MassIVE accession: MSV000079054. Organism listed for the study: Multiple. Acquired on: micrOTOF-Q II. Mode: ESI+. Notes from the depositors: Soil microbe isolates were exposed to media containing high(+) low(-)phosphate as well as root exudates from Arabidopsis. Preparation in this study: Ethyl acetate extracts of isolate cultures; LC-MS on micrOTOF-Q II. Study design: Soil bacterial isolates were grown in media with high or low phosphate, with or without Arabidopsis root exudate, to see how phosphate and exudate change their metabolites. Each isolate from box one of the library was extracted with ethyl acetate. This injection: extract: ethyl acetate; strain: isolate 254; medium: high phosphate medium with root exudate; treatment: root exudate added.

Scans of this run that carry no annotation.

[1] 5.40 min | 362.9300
mz,intensity
300.890,100
361.239,78

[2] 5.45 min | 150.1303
mz,intensity
120.083,1
134.095,11
135.104,48
136.106,5
148.107,1
150.127,100

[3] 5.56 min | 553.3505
mz,intensity
244.170,5
245.176,2
270.277,2
283.274,2
298.341,3
299.350,2
441.213,3
442.220,1
497.273,17
498.273,6
499.288,1
550.323,2
550.621,100
551.348,1
551.626,52

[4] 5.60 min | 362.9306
mz,intensity
158.963,100
226.950,54
359.313,57

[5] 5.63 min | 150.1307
mz,intensity
120.079,3
121.090,1
134.094,14
135.104,51
136.107,8
150.127,100

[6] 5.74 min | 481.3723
mz,intensity
263.198,100
264.203,15
312.167,31
313.183,53
314.183,13
479.379,14

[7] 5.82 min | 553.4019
mz,intensity
263.200,4
312.173,1
313.182,100
314.184,14
315.180,4
550.626,10
551.630,5

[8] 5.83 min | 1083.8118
mz,intensity
263.196,8
312.897,2
313.181,87
314.185,13
315.186,6
553.387,100
554.397,33
555.388,7
569.386,2

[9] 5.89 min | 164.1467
mz,intensity
120.082,3
134.095,14
135.104,22
148.115,6
149.121,32
150.124,8
164.144,100

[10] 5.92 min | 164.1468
mz,intensity
120.081,4
134.097,17
135.108,26
136.106,4
148.118,3
149.124,50
150.123,6
164.146,100

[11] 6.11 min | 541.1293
mz,intensity
538.526,100
539.460,53

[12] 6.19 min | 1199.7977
mz,intensity
219.177,3
220.177,1
564.231,1
899.604,2
900.618,1
921.591,9
922.594,5
923.591,1
924.594,1
1197.766,3
1199.784,100

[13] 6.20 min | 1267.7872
mz,intensity
323.164,1
919.578,1
921.601,3
1197.774,13
1198.768,11
1199.267,1
1199.780,100
1200.782,55
1201.788,21
1202.789,6
1203.779,2

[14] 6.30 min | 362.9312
mz,intensity
159.019,100

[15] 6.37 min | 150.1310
mz,intensity
120.123,5
121.134,2
122.140,2
134.145,16
135.153,100
136.156,14
148.169,2

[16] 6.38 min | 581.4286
mz,intensity
136.159,4
263.292,10
291.335,6
292.339,4
309.014,3
312.278,3
312.983,4
313.295,100
314.293,24
315.287,4
331.000,4
340.328,6
341.335,91
342.338,19
343.332,9
537.644,3
579.622,2

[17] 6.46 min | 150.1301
mz,intensity
120.081,2
121.087,1
122.095,1
134.096,8
135.104,42
136.107,7
150.128,100

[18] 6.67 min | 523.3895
mz,intensity
362.858,65
390.845,56
483.392,54
520.276,79
521.391,100

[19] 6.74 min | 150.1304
mz,intensity
120.080,4
121.086,1
134.095,12
135.104,40
136.106,5
150.129,100

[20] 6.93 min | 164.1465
mz,intensity
134.051,80
135.061,33
136.063,32
148.059,20
149.070,100
150.061,13

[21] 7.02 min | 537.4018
mz,intensity
217.879,20
369.004,100
495.089,31
499.100,24
534.763,17
535.130,51
537.406,21

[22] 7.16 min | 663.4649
mz,intensity
306.910,3
326.859,12
327.863,2
362.933,3
382.885,42
383.886,7
438.909,57
439.912,18
440.910,4
494.934,100
495.938,35
496.936,5
550.958,45
551.961,15
552.953,2
606.984,13
607.982,5
608.997,1

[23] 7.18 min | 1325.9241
mz,intensity
226.802,4
438.909,11
439.910,4
494.936,83
495.941,18
496.944,5
537.044,4
550.961,100
551.967,33
552.958,4
606.987,94
607.988,39
608.985,5
663.011,90
664.016,30
665.022,11
684.974,7
685.976,2

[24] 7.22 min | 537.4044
mz,intensity
368.979,100
499.073,20

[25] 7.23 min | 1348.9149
mz,intensity
685.012,100
686.012,44
687.017,12
688.020,3
703.013,2
704.024,2
808.658,1
946.396,1

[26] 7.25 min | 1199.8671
mz,intensity
226.814,5
537.063,100
538.065,34
539.057,11
633.882,4
685.011,42
686.018,18
687.020,9
788.221,5
830.214,5

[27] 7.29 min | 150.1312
mz,intensity
120.017,8
121.021,1
122.035,2
134.026,17
135.033,100
136.036,13
138.015,2

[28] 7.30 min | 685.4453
mz,intensity
366.697,33
682.018,29
683.073,100

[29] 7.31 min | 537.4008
mz,intensity
129.921,23
265.813,26
369.010,100
497.129,35
535.089,23

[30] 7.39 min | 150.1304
mz,intensity
120.028,8
121.038,1
122.042,1
134.040,18
135.047,100
136.050,11
148.048,1

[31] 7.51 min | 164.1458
mz,intensity
120.039,20
134.052,41
135.060,100
148.067,13
149.071,52
150.080,17

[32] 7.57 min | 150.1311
mz,intensity
118.989,1
120.027,6
121.038,1
122.044,2
134.038,19
135.046,100
136.050,13

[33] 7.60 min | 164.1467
mz,intensity
134.041,48
135.045,39
147.028,9
148.047,10
149.058,100
150.061,15

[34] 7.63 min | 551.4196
mz,intensity
140.899,96
481.082,100
511.171,90
548.164,100

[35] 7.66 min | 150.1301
mz,intensity
119.993,2
121.002,2
122.010,2
132.982,1
134.000,23
135.008,100
136.011,13
148.006,3

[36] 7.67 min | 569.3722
mz,intensity
158.850,100
226.796,59
298.690,14
527.044,17
566.183,18
566.895,23
567.076,19

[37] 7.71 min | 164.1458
mz,intensity
121.001,46
134.000,100
135.009,82
149.014,97
150.010,18

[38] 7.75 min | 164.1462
mz,intensity
134.011,14
135.019,100
136.031,8
147.007,9
148.010,13
149.027,44
150.025,8

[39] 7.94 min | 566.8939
mz,intensity
158.962,42
226.950,100
412.842,5
426.101,7
478.810,7

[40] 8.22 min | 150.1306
mz,intensity
120.108,5
121.114,2
123.127,1
134.128,26
135.136,100
136.138,17
148.136,2

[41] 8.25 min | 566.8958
mz,intensity
159.002,40
227.006,100
369.290,11
527.580,7
546.611,6

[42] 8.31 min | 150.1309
mz,intensity
120.128,4
121.140,2
134.149,19
135.157,100
136.160,18

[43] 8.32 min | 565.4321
mz,intensity
159.031,36
227.044,100
397.387,19
562.738,8
563.618,13

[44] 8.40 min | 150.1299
mz,intensity
120.147,4
122.159,2
134.170,26
135.178,100
136.182,14
138.159,1

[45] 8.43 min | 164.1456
mz,intensity
120.143,19
134.169,56
135.179,100
148.192,35

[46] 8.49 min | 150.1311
mz,intensity
121.174,3
134.192,18
135.201,100
136.206,17
143.896,1

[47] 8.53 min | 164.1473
mz,intensity
134.191,43
135.200,42
148.222,20
149.227,100
150.229,9

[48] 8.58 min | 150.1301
mz,intensity
120.126,4
121.136,2
122.139,1
134.149,29
135.157,100
136.161,13

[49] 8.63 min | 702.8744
mz,intensity
150.185,7
159.027,79
227.042,100
363.073,12
431.088,6
435.027,5
670.646,9
700.651,5

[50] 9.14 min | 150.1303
mz,intensity
135.103,36
136.101,11
150.128,100
